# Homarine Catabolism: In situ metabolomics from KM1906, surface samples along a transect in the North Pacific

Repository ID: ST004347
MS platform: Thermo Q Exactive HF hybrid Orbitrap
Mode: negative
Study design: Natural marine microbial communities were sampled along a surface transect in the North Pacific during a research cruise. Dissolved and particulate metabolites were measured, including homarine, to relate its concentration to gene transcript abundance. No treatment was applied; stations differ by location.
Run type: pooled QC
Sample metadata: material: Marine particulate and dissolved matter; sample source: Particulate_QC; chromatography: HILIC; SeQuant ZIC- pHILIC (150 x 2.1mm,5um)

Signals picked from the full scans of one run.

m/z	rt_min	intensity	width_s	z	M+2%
292.005	8.76	6.5e4	15	-	-
231.904	8.76	6.3e4	25	-	-
71.013	8.76	6.2e4	25	-	-
268.878	8.76	4.8e4	6	-	-
454.844	8.76	4.3e4	8	-	-
156.911	8.77	1.5e5	31	-	-
108.936	8.77	1.3e5	65	-	-
158.908	8.77	1.1e5	23	-	-
152.029	8.77	1.0e5	26	-	-
414.876	8.77	5.3e4	8	-	-
151.039	8.77	5.2e4	10	-	-
101.023	8.77	4.9e4	8	-	-
339.200	8.79	5.0e4	10	-	-
80.954	8.79	4.8e4	8	-	-
173.082	8.80	7.6e4	10	-	-
172.830	8.82	1.1e5	26	-	-
194.906	8.82	1.1e5	26	-	-
268.902	8.82	9.1e4	37	-	-
116.892	8.82	7.6e4	38	-	-
310.902	8.82	5.6e4	5	-	-
211.931	8.83	2.0e5	43	-	-
170.833	8.83	1.8e5	57	-	-
337.899	8.83	1.0e5	37	-	-
433.896	8.83	6.5e4	36	-	-
188.903	8.83	5.8e4	20	-	-
212.235	8.85	1.3e5	5	-	-
338.896	8.85	7.7e4	23	-	-
80.877	8.85	7.3e4	10	-	-
78.954	8.85	5.4e4	8	-	-
441.872	8.85	5.1e4	7	-	-
61.017	8.86	2.6e5	10	-	-
212.876	8.86	5.9e4	27	-	-
392.883	8.86	5.4e4	8	-	-
94.931	8.86	5.3e4	7	-	-
95.028	8.86	4.3e4	5	-	-
138.874	8.88	3.8e5	36	-	-
289.909	8.88	1.0e5	38	-	-
146.045	8.88	8.0e4	29	-	-
188.819	8.88	5.7e4	14	-	-
471.943	8.88	5.0e4	8	-	-
518.850	8.89	5.6e4	9	-	-
336.327	8.89	4.7e4	5	-	-
287.912	8.91	2.1e5	47	-	-
140.872	8.91	1.5e5	35	-	-
137.035	8.91	7.8e4	14	-	-
114.895	8.91	7.2e4	45	-	-
93.960	8.91	5.9e4	44	-	-
142.916	8.92	3.4e5	11	-	-
169.833	8.92	9.7e4	44	-	-
187.061	8.92	6.2e4	15	-	-
207.899	8.92	4.7e4	8	-	-
136.877	8.94	3.6e5	45	-	-
70.945	8.94	2.4e5	15	-	-
159.905	8.94	2.2e5	42	-	-
126.903	8.94	1.9e5	25	-	-
190.816	8.94	9.1e4	13	-	-
390.886	8.94	8.2e4	35	-	-
95.975	8.94	6.0e4	33	-	-
174.954	8.94	5.2e4	14	-	-
214.945	8.94	5.2e4	7	-	-
201.113	8.95	7.5e4	25	-	-
290.906	8.95	7.0e4	34	-	-
125.035	8.95	6.4e4	16	-	-
153.066	8.95	6.2e4	15	-	-
439.876	8.95	6.0e4	17	-	-
290.007	8.95	4.5e4	15	-	-
68.013	8.97	1.7e5	6	-	-
110.035	8.97	1.3e5	7	-	-
124.051	8.97	1.0e5	11	-	-
147.067	8.97	9.9e4	7	-	-
335.902	8.97	9.9e4	35	-	-
234.921	8.97	8.4e4	42	-	-
173.957	8.97	8.0e4	37	-	-
258.183	8.97	7.0e4	29	-	-
162.067	8.97	6.9e4	13	-	-
436.890	8.97	6.2e4	37	-	-
114.019	8.97	6.1e4	11	-	-
336.899	8.98	3.6e5	67	-	-
188.903	8.98	6.6e4	12	-	-
178.054	8.98	5.8e4	42	-	-
288.917	8.98	5.1e4	16	-	-
110.934	8.98	5.0e4	16	-	-
313.909	9.00	3.8e5	58	-	-
109.040	9.00	3.5e5	6	-	-
145.051	9.00	3.3e5	5	-	-
92.024	9.00	3.0e5	5	-	-
91.029	9.00	2.4e5	6	-	-
65.013	9.00	2.2e5	5	-	-
133.051	9.00	2.0e5	5	-	-
134.035	9.00	2.0e5	8	-	-
171.067	9.00	1.9e5	14	-	-
163.062	9.00	1.8e5	7	-	-
148.051	9.00	1.7e5	14	-	-
136.051	9.00	1.7e5	7	-	-
157.051	9.00	1.7e5	9	-	-
186.078	9.00	1.5e5	7	-	-
82.040	9.00	1.5e5	8	-	-
122.035	9.00	1.4e5	7	-	-
82.029	9.00	1.4e5	9	-	-
123.055	9.00	1.3e5	6	-	-
154.017	9.00	1.3e5	33	-	-
107.024	9.00	1.3e5	14	-	-
159.067	9.00	1.2e5	8	-	-
150.067	9.00	1.1e5	12	-	-
95.024	9.00	1.1e5	10	-	-
86.024	9.00	9.5e4	11	-	-
175.062	9.00	8.6e4	10	-	-
93.008	9.00	8.4e4	13	-	-
316.902	9.00	8.0e4	29	-	-
189.077	9.00	8.0e4	11	-	-
90.009	9.00	8.0e4	11	-	-
286.189	9.00	7.2e4	23	-	-
172.062	9.00	6.9e4	8	-	-
173.046	9.00	6.2e4	7	-	-
161.046	9.00	5.6e4	8	-	-
81.045	9.00	5.5e4	11	-	-
64.000	9.00	5.0e4	19	-	-
179.056	9.00	3.2e4	10	-	-
167.013	9.02	4.0e5	47	-	-
120.056	9.02	1.9e5	9	-	-
440.873	9.02	1.2e5	31	-	-
167.836	9.02	7.2e4	46	-	-
245.086	9.02	6.8e4	25	-	-
173.082	9.02	5.9e4	17	-	-
203.093	9.02	4.2e4	6	-	-
214.081	9.03	2.0e5	40	-	-
130.040	9.03	2.0e5	10	-	-
434.893	9.03	1.5e5	31	-	-
364.890	9.03	1.4e5	48	-	-
108.995	9.03	9.1e4	19	-	-
186.882	9.03	3.7e4	12	-	-
212.928	9.05	1.3e5	41	-	-
334.913	9.05	1.1e5	52	-	-
379.909	9.05	7.3e4	19	-	-
392.883	9.05	4.5e4	22	-	-
118.040	9.06	2.0e5	7	-	-
131.035	9.06	2.0e5	16	-	-
121.051	9.06	1.7e5	13	-	-
105.045	9.06	1.3e5	11	-	-
146.071	9.06	1.1e5	6	-	-
348.870	9.06	5.4e4	17	-	-
71.013	9.06	4.2e4	5	-	-
257.939	9.08	1.6e5	15	-	-
346.872	9.08	7.6e4	32	-	-
412.148	9.08	6.3e4	15	-	-
101.023	9.08	4.0e4	11	-	-
311.912	9.09	3.4e5	59	-	-
154.947	9.09	2.9e5	77	-	-
132.867	9.09	2.5e5	75	-	-
275.936	9.09	1.1e5	81	-	-
380.906	9.09	1.0e5	51	-	-
207.979	9.09	9.7e4	12	-	-
188.819	9.09	5.0e4	8	-	-
123.977	9.09	4.1e4	7	-	-
192.814	9.09	4.0e4	13	-	-
442.869	9.09	3.9e4	6	-	-
396.865	9.11	9.0e4	37	-	-
209.976	9.11	8.2e4	14	-	-
189.043	9.11	4.2e4	6	-	-
315.905	9.12	1.1e5	55	-	-
169.098	9.12	5.8e4	45	-	-
157.012	9.12	4.0e4	6	-	-
61.017	9.14	2.9e5	6	-	-
233.924	9.14	1.2e5	80	-	-
242.104	9.14	4.7e4	17	-	-
365.889	9.14	3.0e4	11	-	-
114.055	9.15	1.8e5	13	-	-
137.940	9.15	1.6e5	41	-	-
211.911	9.15	1.6e5	5	-	-
212.235	9.15	1.4e5	6	-	-
121.099	9.15	9.5e4	6	-	-
185.022	9.15	6.6e4	17	-	-
128.967	9.15	4.6e4	6	-	-
130.966	9.15	4.4e4	6	-	-
339.200	9.15	4.3e4	5	-	-
108.901	9.17	7.7e4	50	-	-
212.240	9.17	4.5e4	10	-	-
171.831	9.17	4.4e4	14	-	-
305.018	9.17	3.7e4	4	-	-
227.058	9.17	3.6e4	7	-	-
227.030	9.18	6.9e4	31	-	-
362.011	9.18	4.7e4	9	-	-
139.937	9.18	4.3e4	8	-	-
110.933	9.18	3.9e4	16	-	-
227.027	9.20	7.0e4	20	-	-
235.121	9.20	4.1e4	8	-	-
471.943	9.21	6.5e4	16	-	-
366.887	9.21	5.6e4	30	-	-
364.009	9.21	5.2e4	9	-	-
152.883	9.21	4.2e4	9	-	-
114.019	9.21	4.1e4	6	-	-
96.008	9.21	3.1e4	9	-	-
333.916	9.23	1.7e5	61	-	-
323.047	9.23	1.2e5	12	-	-
287.070	9.23	1.1e5	12	-	-
164.839	9.23	4.4e4	13	-	-
214.945	9.24	5.3e4	7	-	-
236.928	9.24	5.1e4	10	-	-
116.003	9.24	3.0e4	12	-	-
134.864	9.26	1.5e5	73	-	-
283.088	9.26	5.6e4	16	-	-
125.035	9.26	5.4e4	12	-	-
260.918	9.27	1.2e5	57	-	-
168.916	9.27	4.0e4	39	-	-
96.921	9.29	2.0e5	34	-	-
152.002	9.29	1.3e5	91	-	-
278.929	9.29	5.5e4	38	-	-
206.845	9.29	3.8e4	16	-	-
136.862	9.30	7.4e4	46	-	-
256.094	9.30	6.9e4	13	-	-
414.876	9.30	5.9e4	29	-	-
435.893	9.30	5.3e4	32	-	-
297.153	9.30	3.7e4	9	-	-
288.917	9.30	3.7e4	5	-	-
171.831	9.30	2.8e4	6	-	-
82.040	9.32	4.3e4	22	-	-
330.167	9.32	4.1e4	20	-	-
257.925	9.34	2.5e5	81	-	-
259.936	9.34	4.6e4	40	-	-
97.972	9.34	4.5e4	50	-	-
276.932	9.35	4.1e5	77	-	-
281.249	9.35	3.9e4	11	-	-
109.941	9.35	3.8e4	13	-	-
185.010	9.35	3.2e4	5	-	-
74.993	9.37	2.0e5	24	-	-
259.921	9.37	1.7e5	73	-	-
61.017	9.37	1.1e5	13	-	-
211.912	9.38	1.0e5	16	-	-
130.809	9.38	5.6e4	21	-	-
94.931	9.38	4.6e4	15	-	-
114.925	9.38	4.0e4	18	-	-
249.056	9.38	4.0e4	23	-	-
439.876	9.40	4.7e4	17	-	-
174.828	9.40	4.1e4	14	-	-
186.882	9.40	3.8e4	22	-	-
248.766	9.40	3.4e4	11	-	-
95.028	9.40	3.3e4	13	-	-
145.061	9.41	4.5e4	40	-	-
71.013	9.41	3.0e4	6	-	-
195.051	9.43	6.3e4	19	-	-
250.049	9.44	1.3e5	131	-	-
464.987	9.44	3.4e4	6	-	-
490.490	9.44	2.9e4	6	-	-
414.164	9.46	6.5e4	16	-	-
112.998	9.46	6.2e4	29	-	-
247.061	9.46	6.0e4	31	-	-
72.992	9.46	4.0e4	7	-	-
212.133	9.46	3.7e4	28	-	-
75.993	9.46	3.3e4	9	-	-
161.045	9.46	3.2e4	9	-	-
68.013	9.47	1.1e5	15	-	-
65.013	9.47	8.6e4	16	-	-
136.051	9.47	7.2e4	28	-	-
82.029	9.47	7.0e4	22	-	-
96.008	9.47	5.5e4	16	-	-
150.066	9.47	4.7e4	23	-	-
98.024	9.47	4.4e4	30	-	-
170.913	9.47	4.3e4	34	-	-
212.240	9.47	4.1e4	10	-	-
86.024	9.47	3.9e4	6	-	-
173.082	9.47	3.3e4	17	-	-
61.115	9.49	4.1e4	21	-	-
180.066	9.50	1.5e5	22	-	-
277.932	9.50	7.8e4	75	-	-
105.045	9.50	6.9e4	16	-	-
407.990	9.50	4.3e4	17	-	-
151.039	9.50	3.5e4	8	-	-
450.140	9.52	1.1e5	17	-	-
288.918	9.52	3.9e4	9	-	-
119.024	9.52	3.8e4	8	-	-
248.052	9.53	3.1e5	147	-	-
252.942	9.53	2.9e5	85	-	-
196.065	9.53	1.6e5	85	-	-
61.017	9.53	1.6e5	6	-	-
212.235	9.53	9.2e4	7	-	-
130.966	9.53	3.9e4	17	-	-
99.925	9.53	3.4e4	31	-	-
115.920	9.53	3.3e4	7	-	-
227.057	9.53	3.0e4	12	-	-
302.929	9.53	3.0e4	6	-	-
253.093	9.55	2.0e5	12	-	-
293.115	9.55	5.1e4	15	-	-
414.876	9.55	4.5e4	22	-	-
128.967	9.55	4.1e4	21	-	-
330.167	9.55	3.7e4	16	-	-
141.066	9.56	8.9e4	14	-	-
211.278	9.56	4.9e4	13	-	-
212.877	9.56	4.8e4	15	-	-
188.879	9.56	4.8e4	41	-	-
338.896	9.56	4.5e4	41	-	-
146.072	9.56	4.0e4	11	-	-
233.934	9.56	3.4e4	13	-	-
209.994	9.58	4.2e4	11	-	-
116.003	9.58	4.0e4	19	-	-
198.078	9.58	3.4e4	18	-	-
131.035	9.59	1.2e5	14	-	-
122.035	9.59	6.9e4	23	-	-
66.009	9.59	6.8e4	7	-	-
204.038	9.59	5.9e4	15	-	-
144.056	9.59	5.7e4	4	-	-
175.062	9.59	5.4e4	8	-	-
90.009	9.59	5.0e4	6	-	-
101.023	9.59	3.2e4	11	-	-
87.972	9.61	3.8e5	23	-	-
128.900	9.61	1.6e5	8	-	-
175.072	9.61	6.7e4	28	-	-
147.067	9.61	3.5e4	9	-	-
152.995	9.63	4.0e5	19	-	-
166.063	9.63	1.8e5	15	-	-
186.078	9.63	6.1e4	21	-	-
286.189	9.63	5.8e4	20	-	-
182.093	9.63	5.6e4	21	-	-
187.108	9.63	4.7e4	12	-	-
442.868	9.63	4.6e4	36	-	-
130.995	9.63	4.1e4	31	-	-
194.804	9.63	3.9e4	30	-	-
239.140	9.63	3.0e4	7	-	-
92.959	9.64	2.8e5	40	-	-
215.033	9.64	2.3e5	15	-	-
217.030	9.64	6.8e4	16	-	-
168.060	9.64	4.9e4	17	-	-
270.899	9.64	3.9e4	14	-	-
111.019	9.64	3.4e4	9	-	-
186.882	9.64	3.3e4	5	-	-
157.012	9.64	3.1e4	8	-	-
110.933	9.64	3.0e4	15	-	-
134.897	9.64	2.9e4	10	-	-
253.942	9.66	7.0e4	55	-	-
202.040	9.66	6.4e4	15	-	-
258.183	9.66	6.3e4	20	-	-
96.008	9.66	3.1e4	6	-	-
98.973	9.67	5.0e4	64	-	-
79.956	9.67	4.7e4	21	-	-
694.668	9.67	4.0e4	4	-	-
188.903	9.67	3.8e4	37	-	-
156.005	9.69	1.3e5	27	-	-
214.080	9.69	1.0e5	14	-	-
290.906	9.69	2.9e4	6	-	-
188.092	9.70	6.4e4	25	-	-
157.005	9.70	4.8e4	22	-	-
110.898	9.70	4.7e4	16	-	-
254.939	9.72	1.2e5	63	-	-
436.890	9.72	3.5e4	17	-	-
152.926	9.72	3.2e4	10	-	-
122.035	9.73	6.0e4	10	-	-
233.155	9.73	4.2e4	21	-	-
151.039	9.73	3.2e4	7	-	-
212.948	9.75	1.4e5	23	-	-
199.954	9.75	9.6e4	57	-	-
249.056	9.75	3.6e4	13	-	-
197.958	9.76	2.1e5	94	-	-
251.945	9.76	6.9e4	65	-	-
248.925	9.76	4.4e4	14	-	-
74.961	9.76	3.3e4	5	-	-
111.926	9.78	1.7e5	49	-	-
214.945	9.78	6.8e4	24	-	-
61.017	9.78	3.0e4	11	-	-
166.036	9.79	3.6e5	12	-	-
96.921	9.79	2.7e5	101	-	-
234.931	9.79	9.6e4	85	-	-
459.139	9.79	4.4e4	18	-	-
837.007	9.79	4.3e4	5	-	-
158.908	9.79	3.6e4	11	-	-
167.020	9.79	3.5e4	7	-	-
202.013	9.79	3.5e4	11	-	-
93.008	9.79	3.4e4	6	-	-
174.828	9.79	3.1e4	8	-	-
169.833	9.81	4.1e4	21	-	-
497.659	9.81	3.3e4	6	-	-
339.200	9.81	3.0e4	10	-	-
212.940	9.82	5.8e4	16	-	-
292.892	9.82	5.3e4	60	-	-
181.047	9.82	4.7e4	17	-	-
471.943	9.82	2.9e4	15	-	-
114.925	9.84	4.8e4	68	-	-
370.869	9.84	3.0e4	28	-	-
216.099	9.85	1.1e5	19	-	-
259.130	9.85	8.5e4	33	-	-
838.672	9.85	7.7e4	9	-	-
227.028	9.85	5.8e4	13	-	-
438.486	9.85	3.2e4	7	-	-
492.487	9.85	3.2e4	10	-	-
101.023	9.85	3.1e4	19	-	-
164.839	9.85	2.9e4	21	-	-
660.664	9.87	5.1e4	6	-	-
134.896	9.87	3.0e4	7	-	-
165.019	9.88	3.2e4	25	-	-
784.335	9.88	3.2e4	10	-	-
146.081	9.90	4.3e4	15	-	-
365.889	9.90	3.8e4	13	-	-
130.995	9.90	3.6e4	27	-	-
356.916	9.90	2.9e4	15	-	-
427.654	9.90	2.9e4	5	-	-
227.024	9.91	5.2e4	5	-	-
200.093	9.91	4.4e4	17	-	-
338.006	9.91	3.6e4	15	-	-
132.029	9.91	3.3e4	15	-	-
214.937	9.93	5.1e4	14	-	-
159.077	9.93	4.6e4	18	-	-
379.909	9.93	3.2e4	24	-	-
